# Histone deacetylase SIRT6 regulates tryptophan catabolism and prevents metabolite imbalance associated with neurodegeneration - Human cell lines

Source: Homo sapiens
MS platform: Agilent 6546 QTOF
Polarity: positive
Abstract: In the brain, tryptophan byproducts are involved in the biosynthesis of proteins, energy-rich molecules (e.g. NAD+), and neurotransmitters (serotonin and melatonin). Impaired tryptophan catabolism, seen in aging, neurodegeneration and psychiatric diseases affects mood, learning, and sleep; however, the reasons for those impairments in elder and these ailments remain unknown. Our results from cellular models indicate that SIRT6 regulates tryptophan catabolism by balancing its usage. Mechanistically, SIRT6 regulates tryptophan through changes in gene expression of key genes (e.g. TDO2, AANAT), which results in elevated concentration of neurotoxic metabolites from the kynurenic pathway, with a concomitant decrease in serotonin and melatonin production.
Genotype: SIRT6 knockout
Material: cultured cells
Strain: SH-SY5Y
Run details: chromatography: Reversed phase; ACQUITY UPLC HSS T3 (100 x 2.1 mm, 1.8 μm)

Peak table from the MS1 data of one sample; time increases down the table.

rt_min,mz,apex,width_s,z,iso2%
2.05,432.693,2.8e4,9,-,-
2.05,430.696,2.7e4,10,-,-
2.05,148.042,2.7e4,5,-,-
2.05,307.260,2.6e4,13,1,-
2.05,370.740,2.4e4,9,-,-
2.05,851.743,2.3e4,9,-,-
2.05,849.746,2.0e4,9,-,-
2.05,488.654,2.0e4,9,-,-
2.05,727.820,1.9e4,10,-,-
2.05,490.651,1.8e4,9,-,-
2.07,217.068,1.2e5,6,-,-
2.07,142.047,5.8e4,23,-,-
2.07,98.919,5.3e4,10,-,-
2.07,112.087,4.9e4,5,-,-
2.07,279.229,3.8e4,13,1,-
2.07,206.894,3.6e4,8,-,-
2.07,106.050,2.8e4,18,-,-
2.07,208.891,2.1e4,8,-,-
2.07,148.004,2.0e4,29,-,-
2.07,142.938,1.9e4,15,-,-
2.07,148.935,1.9e4,8,-,-
2.07,106.026,1.8e4,11,-,-
2.07,257.247,1.8e4,20,-,-
2.09,196.073,1.1e5,6,-,-
2.09,369.006,9.0e4,5,-,-
2.09,216.030,7.0e4,5,-,-
2.09,245.113,6.0e4,6,-,-
2.09,218.055,5.9e4,4,-,-
2.09,199.032,5.9e4,5,-,-
2.09,325.042,4.7e4,5,-,-
2.09,371.112,3.7e4,5,-,-
2.09,64.015,3.3e4,11,-,-
2.09,189.073,3.3e4,6,-,-
2.09,176.079,2.8e4,5,-,-
2.09,606.919,2.0e4,13,-,-
2.11,823.996,1.0e5,5,1,66
2.11,397.164,4.5e4,6,-,-
2.11,304.161,4.1e4,5,-,-
2.11,883.952,3.8e4,4,-,-
2.11,881.955,3.5e4,4,-,-
2.11,147.085,3.4e4,8,-,-
2.11,277.103,2.4e4,5,-,-
2.11,200.974,2.2e4,8,-,-
2.14,178.993,8.7e4,6,-,-
2.14,178.086,7.9e4,6,-,-
2.14,184.082,3.8e4,6,-,-
2.14,246.145,2.0e4,11,-,-
2.16,619.032,1.4e5,6,2,-
2.16,630.022,1.2e5,6,-,-
2.16,217.129,1.1e5,6,-,-
2.16,608.040,1.1e5,5,2,-
2.16,157.011,1.1e5,6,-,-
2.16,939.595,8.0e4,5,-,-
2.16,641.013,7.7e4,6,-,-
2.16,702.071,7.2e4,5,-,-
2.16,564.049,5.2e4,5,-,-
2.16,184.058,4.1e4,5,-,-
2.18,130.086,1.1e5,6,-,-
2.18,625.081,1.0e5,4,-,-
2.18,119.082,9.1e4,6,-,-
2.18,192.032,8.4e4,4,-,-
2.18,186.112,6.0e4,4,-,-
2.18,612.071,3.2e4,4,-,-
2.18,634.052,2.5e4,4,-,-
2.18,784.065,1.9e4,5,-,-
2.20,993.181,1.4e5,5,-,-
2.20,971.199,1.4e5,4,-,-
2.20,145.133,1.1e5,4,-,-
2.20,146.092,8.7e4,5,-,-
2.20,280.139,6.9e4,5,-,-
2.20,168.065,6.6e4,8,-,-
2.20,158.117,3.5e4,8,-,-
2.20,288.203,2.1e4,9,-,-
2.20,376.057,2.1e4,6,-,-
2.20,219.133,2.0e4,9,-,-
2.22,104.053,1.1e5,8,-,-
2.22,189.087,9.5e4,6,-,-
2.22,308.337,2.6e4,5,-,-
2.22,175.107,2.4e4,8,-,-
2.22,151.070,1.8e4,6,-,-
2.22,56.049,1.8e4,6,-,-
2.22,152.070,1.7e4,18,-,-
2.24,156.077,1.3e5,15,-,-
2.24,320.091,1.2e5,6,1,-
2.24,179.048,9.5e4,9,-,-
2.24,213.123,6.5e4,6,-,-
2.24,350.191,5.6e4,6,-,-
2.24,627.174,5.2e4,6,1,-
2.24,400.171,5.0e4,5,-,-
2.24,307.150,4.3e4,6,-,-
2.24,183.094,3.7e4,8,-,-
2.24,436.149,3.4e4,6,-,-
2.24,260.160,3.1e4,9,-,-
2.24,405.143,2.8e4,5,-,-
2.24,233.059,2.5e4,6,-,-
2.24,389.203,2.3e4,5,-,-
2.24,320.181,2.2e4,6,-,-
2.24,262.128,2.1e4,6,-,-
2.24,311.123,1.8e4,5,-,-
2.24,324.128,1.7e4,8,-,-
2.24,312.111,1.7e4,6,-,-
2.26,942.223,1.2e5,6,1,45
2.26,966.219,7.1e4,6,1,-
2.26,269.088,6.9e4,6,-,-
2.26,198.087,5.3e4,8,-,-
2.26,629.160,4.5e4,6,-,-
2.26,653.129,3.8e4,6,-,-
2.26,937.153,3.7e4,6,1,-
2.26,651.141,3.4e4,6,-,-
2.26,123.044,3.3e4,6,-,-
2.26,322.106,3.2e4,8,-,-
2.26,284.099,3.2e4,8,-,-
2.26,401.213,3.1e4,6,-,-
2.26,915.171,2.9e4,6,-,-
2.26,503.150,2.7e4,5,-,-
2.26,321.165,2.7e4,6,-,-
2.26,415.164,2.7e4,6,-,-
2.26,137.046,2.4e4,9,-,-
2.26,436.192,2.3e4,6,-,-
2.28,380.112,9.2e4,6,1,-
2.28,215.016,8.2e4,8,-,-
2.28,294.154,7.2e4,8,1,-
2.28,241.154,6.7e4,13,1,-
2.28,453.171,5.7e4,8,1,-
2.28,344.058,5.7e4,8,-,-
2.28,964.206,5.5e4,5,1,-
2.28,689.076,4.8e4,6,-,-
2.28,241.079,4.2e4,6,-,-
2.28,988.201,4.1e4,5,-,-
2.28,198.037,3.9e4,6,-,-
2.28,959.135,3.7e4,5,-,-
2.28,492.125,2.8e4,8,-,-
2.28,342.073,2.8e4,6,-,-
2.28,458.234,2.5e4,8,-,-
2.28,986.187,2.5e4,8,-,-
2.28,402.093,2.3e4,6,-,-
2.28,651.114,2.1e4,5,-,-
2.28,875.024,1.9e4,9,-,-
2.28,322.077,1.8e4,8,-,-
2.28,544.081,1.8e4,6,-,-
2.30,681.119,1.2e5,6,1,-
2.30,172.040,9.8e4,15,-,-
2.30,657.122,9.6e4,8,1,-
2.30,903.013,9.4e4,8,1,13
2.30,261.144,7.4e4,11,1,-
2.30,229.154,6.8e4,6,-,-
2.30,703.101,6.7e4,5,1,-
2.30,171.062,6.6e4,11,-,-
2.30,247.128,5.1e4,10,-,-
2.30,280.175,4.9e4,5,-,-
2.30,630.069,4.8e4,13,1,-
2.30,485.271,3.8e4,5,-,-
2.30,368.028,3.6e4,16,-,-
2.30,233.113,3.6e4,6,-,-
2.30,310.176,3.2e4,8,-,-
2.30,545.958,2.3e4,14,-,-
2.30,755.021,2.1e4,5,-,-
2.30,513.138,1.9e4,10,-,-
2.30,981.117,1.9e4,5,-,-
2.32,226.045,8.8e4,18,-,-
2.32,162.112,7.2e4,9,-,-
2.32,924.995,6.8e4,6,-,-
2.32,686.097,5.6e4,16,1,-
2.32,679.104,4.8e4,9,1,-
2.32,351.040,4.4e4,15,-,-
2.32,652.051,4.4e4,16,1,-
2.32,332.181,3.7e4,5,-,-
2.32,725.083,3.4e4,6,-,-
2.32,567.940,2.4e4,15,-,-
2.32,674.033,2.2e4,24,-,-
2.32,513.989,2.2e4,9,-,-
2.32,390.010,2.1e4,24,-,-
2.32,701.086,2.1e4,11,-,-
2.32,236.998,2.1e4,23,-,-
2.32,946.977,2.0e4,8,-,-
2.32,283.126,1.9e4,10,-,-
2.32,194.022,1.8e4,15,-,-
2.32,450.019,1.7e4,28,-,-
2.34,132.243,1.2e5,13,1,-
2.34,132.293,7.4e4,14,1,-
2.34,215.139,7.3e4,9,-,-
2.34,214.068,6.7e4,5,-,-
2.34,431.995,5.9e4,9,1,43
2.34,132.284,5.8e4,13,-,-
2.34,335.157,4.9e4,9,-,-
2.34,323.181,4.8e4,5,-,-
2.34,705.042,4.6e4,8,-,-
2.34,527.112,4.2e4,9,-,-
2.34,176.075,3.8e4,11,-,-
2.34,249.180,3.5e4,15,-,-
2.34,585.071,3.3e4,9,-,-
2.34,132.304,3.3e4,9,-,-
2.34,132.313,3.1e4,9,-,-
2.34,379.121,3.1e4,8,-,-
2.34,132.353,3.0e4,15,-,-
2.34,132.338,3.0e4,15,-,-
2.34,373.023,2.9e4,14,-,-
2.34,739.182,2.8e4,13,1,-
2.34,123.063,2.6e4,24,-,-
2.34,708.078,2.5e4,20,-,-
